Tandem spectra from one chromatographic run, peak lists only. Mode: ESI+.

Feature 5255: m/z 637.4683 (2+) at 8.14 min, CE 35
117.091; 24 | 133.086; 100 | 147.337; 19 | 147.346; 24 | 147.355; 49 | 147.366; 25 | 147.375; 19 | 173.453; 20 | 173.463; 80 | 177.112; 37 | 221.138; 35 | 297.315; 18 | 767.468; 18 | 784.481; 22

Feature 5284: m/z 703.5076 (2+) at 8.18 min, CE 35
131.070; 12 | 133.086; 100 | 173.454; 33 | 173.463; 90 | 177.112; 46 | 199.125; 10 | 221.138; 32 | 341.342; 17 | 385.368; 15 | 686.514; 11 | 1080.795; 10 | 1124.813; 12 | 1168.847; 14 | 1356.569; 9

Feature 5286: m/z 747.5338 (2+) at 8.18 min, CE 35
133.086; 100 | 147.353; 20 | 147.362; 24 | 147.373; 14 | 173.459; 59 | 175.096; 15 | 177.112; 37 | 184.073; 91 | 199.125; 17 | 221.138; 31 | 341.342; 16 | 385.367; 11 | 739.019; 12 | 1301.929; 15

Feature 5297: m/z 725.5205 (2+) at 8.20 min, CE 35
133.086; 66 | 173.454; 58 | 173.464; 100 | 177.112; 44 | 199.096; 25 | 221.138; 16 | 427.305; 28 | 452.310; 17 | 453.320; 27 | 455.338; 13 | 481.352; 14 | 549.486; 36 | 576.506; 50 | 725.520; 20

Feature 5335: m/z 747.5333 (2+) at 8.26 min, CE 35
133.086; 100 | 147.355; 25 | 147.365; 16 | 147.376; 13 | 173.454; 22 | 173.464; 36 | 177.112; 62 | 184.073; 23 | 221.138; 37 | 243.151; 13 | 309.191; 19 | 341.342; 16 | 385.368; 15 | 1168.849; 12

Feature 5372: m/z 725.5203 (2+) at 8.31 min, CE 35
133.086; 100 | 147.350; 11 | 147.360; 19 | 173.457; 40 | 177.112; 48 | 199.125; 15 | 221.138; 28 | 265.164; 12 | 327.201; 12 | 341.342; 17 | 385.368; 18 | 549.489; 11 | 576.507; 15 | 916.570; 12

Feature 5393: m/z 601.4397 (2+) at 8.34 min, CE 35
117.091; 13 | 124.081; 12 | 133.086; 100 | 173.449; 11 | 173.455; 44 | 173.464; 60 | 173.470; 12 | 177.112; 58 | 221.138; 11 | 313.311; 16 | 357.337; 12 | 417.259; 10 | 593.431; 12 | 965.714; 13

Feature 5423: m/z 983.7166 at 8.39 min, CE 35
109.101; 8 | 121.101; 7 | 409.217; 8 | 468.374; 8 | 494.391; 4 | 576.504; 5 | 577.515; 4 | 578.519; 4 | 602.521; 4 | 603.531; 5 | 604.536; 7 | 701.457; 4 | 811.599; 4 | 983.710; 100

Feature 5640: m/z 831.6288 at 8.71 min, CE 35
95.085; 4 | 125.000; 9 | 184.073; 95 | 255.120; 4 | 341.305; 3 | 512.365; 3 | 531.365; 4 | 540.397; 4 | 575.389; 4 | 577.521; 3 | 578.523; 3 | 580.537; 5 | 608.562; 3 | 831.633; 100

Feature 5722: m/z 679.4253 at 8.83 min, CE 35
93.118; 78 | 112.909; 76 | 119.044; 78 | 139.961; 78 | 376.977; 83 | 383.333; 100 | 405.146; 78

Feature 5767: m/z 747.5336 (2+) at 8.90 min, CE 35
133.086; 100 | 173.455; 55 | 173.465; 47 | 177.112; 48 | 184.074; 12 | 221.138; 13 | 252.702; 9 | 309.191; 11 | 341.342; 12 | 491.372; 10 | 792.524; 10 | 869.201; 10 | 936.244; 10 | 1383.947; 10

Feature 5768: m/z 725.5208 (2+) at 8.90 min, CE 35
133.086; 80 | 173.460; 100 | 177.112; 42 | 221.138; 16 | 339.290; 15 | 340.293; 12 | 340.440; 7 | 341.343; 15 | 385.367; 11 | 577.520; 17 | 604.538; 22 | 725.517; 13 | 1004.623; 10 | 1212.870; 9

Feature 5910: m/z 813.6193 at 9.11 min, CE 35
125.000; 7 | 184.073; 100 | 813.620; 16

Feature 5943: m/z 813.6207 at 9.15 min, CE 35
89.060; 4 | 125.000; 6 | 133.086; 4 | 184.073; 100 | 531.365; 3 | 813.619; 43

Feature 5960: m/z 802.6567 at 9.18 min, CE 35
95.085; 4 | 123.080; 5 | 125.000; 5 | 165.091; 13 | 184.073; 82 | 185.077; 10 | 239.128; 5 | 339.290; 19 | 393.300; 8 | 503.373; 100 | 505.388; 3 | 529.388; 6 | 531.402; 4 | 603.534; 25

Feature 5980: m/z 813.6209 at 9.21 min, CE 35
89.060; 3 | 125.000; 4 | 133.086; 4 | 184.073; 90 | 211.094; 4 | 531.366; 8 | 625.517; 2 | 813.620; 100

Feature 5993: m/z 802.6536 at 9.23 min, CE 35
95.085; 4 | 121.065; 3 | 123.080; 6 | 125.000; 5 | 165.091; 14 | 183.102; 3 | 184.073; 100 | 185.077; 10 | 239.128; 3 | 339.290; 18 | 393.301; 6 | 503.373; 89 | 505.389; 3 | 603.534; 19

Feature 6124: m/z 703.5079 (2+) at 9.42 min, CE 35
133.086; 100 | 173.461; 96 | 177.112; 49 | 199.125; 9 | 221.138; 37 | 265.164; 9 | 341.342; 16 | 353.218; 11 | 385.368; 17 | 397.243; 9 | 568.853; 11 | 916.568; 9 | 1080.803; 10 | 1124.826; 11

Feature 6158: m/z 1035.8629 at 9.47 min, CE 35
105.070; 32 | 109.101; 47 | 115.952; 33 | 121.101; 43 | 147.944; 37 | 203.903; 48 | 285.274; 45 | 602.520; 50 | 603.532; 67 | 604.535; 100 | 662.000; 51 | 977.737; 62

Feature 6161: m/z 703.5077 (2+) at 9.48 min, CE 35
133.086; 80 | 173.461; 100 | 177.112; 38 | 199.125; 9 | 221.138; 17 | 229.652; 7 | 243.151; 9 | 309.191; 9 | 341.342; 8 | 359.114; 8 | 385.368; 10 | 828.515; 6 | 1125.826; 10 | 1257.902; 7

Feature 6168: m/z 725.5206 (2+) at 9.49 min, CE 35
133.086; 100 | 147.352; 20 | 147.361; 19 | 173.454; 15 | 173.463; 44 | 177.112; 58 | 199.125; 12 | 221.138; 20 | 341.341; 10 | 355.791; 10 | 385.368; 23 | 717.504; 10 | 725.515; 18 | 1168.844; 10

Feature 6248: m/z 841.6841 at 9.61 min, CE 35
89.059; 3 | 125.000; 7 | 133.086; 3 | 184.073; 100 | 277.217; 2 | 587.468; 4 | 841.687; 8

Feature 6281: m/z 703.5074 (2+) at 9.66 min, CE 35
133.086; 74 | 173.460; 100 | 177.112; 31 | 221.138; 9 | 229.651; 7 | 283.175; 7 | 309.190; 10 | 341.342; 18 | 353.217; 9 | 472.322; 8 | 579.188; 7 | 772.160; 8 | 872.536; 8 | 1036.786; 7

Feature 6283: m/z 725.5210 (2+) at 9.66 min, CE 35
133.086; 100 | 147.357; 18 | 147.367; 8 | 173.455; 21 | 173.464; 15 | 177.112; 46 | 199.126; 13 | 221.138; 22 | 265.164; 10 | 327.202; 8 | 341.342; 18 | 353.218; 11 | 725.518; 11 | 1256.897; 9

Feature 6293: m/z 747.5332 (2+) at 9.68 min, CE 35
131.070; 10 | 133.086; 100 | 147.354; 20 | 147.364; 11 | 173.460; 46 | 177.112; 56 | 221.138; 31 | 243.151; 15 | 309.191; 13 | 341.342; 24 | 353.219; 10 | 385.369; 13 | 872.543; 12 | 1300.927; 13

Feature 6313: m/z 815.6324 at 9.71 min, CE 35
125.000; 5 | 184.073; 100 | 815.639; 2

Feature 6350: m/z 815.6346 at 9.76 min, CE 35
125.000; 5 | 184.073; 100 | 521.457; 2 | 533.420; 4 | 559.435; 5 | 815.637; 32

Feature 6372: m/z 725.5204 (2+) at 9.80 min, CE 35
133.086; 100 | 173.461; 88 | 175.096; 9 | 177.112; 52 | 199.125; 13 | 207.638; 9 | 221.138; 36 | 265.164; 12 | 309.191; 12 | 341.341; 10 | 423.439; 8 | 717.509; 14 | 1212.881; 12 | 1257.895; 10

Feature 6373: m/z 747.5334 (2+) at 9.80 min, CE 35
133.086; 100 | 147.357; 20 | 173.456; 25 | 173.465; 13 | 177.112; 42 | 221.138; 20 | 265.164; 9 | 309.191; 9 | 341.342; 11 | 353.217; 10 | 385.370; 10 | 739.018; 12 | 747.529; 11 | 1301.923; 9

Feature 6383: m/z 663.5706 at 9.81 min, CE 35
81.070; 4 | 135.117; 4 | 147.116; 6 | 277.217; 3 | 327.078; 32 | 369.352; 12 | 383.141; 40 | 439.204; 54 | 495.225; 5 | 495.266; 100 | 549.466; 3 | 551.328; 50 | 607.391; 64 | 663.565; 5

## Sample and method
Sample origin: Homo sapiens
Instrument: Obitrap ID-X Tribrid
Sample: decomposition stage: Skeletonised; time: 872 days post-mortem; material: tibial bone; method: reversed-phase C18, positive ESI, lipidomics; clinical group: deceased body donor
Dataset: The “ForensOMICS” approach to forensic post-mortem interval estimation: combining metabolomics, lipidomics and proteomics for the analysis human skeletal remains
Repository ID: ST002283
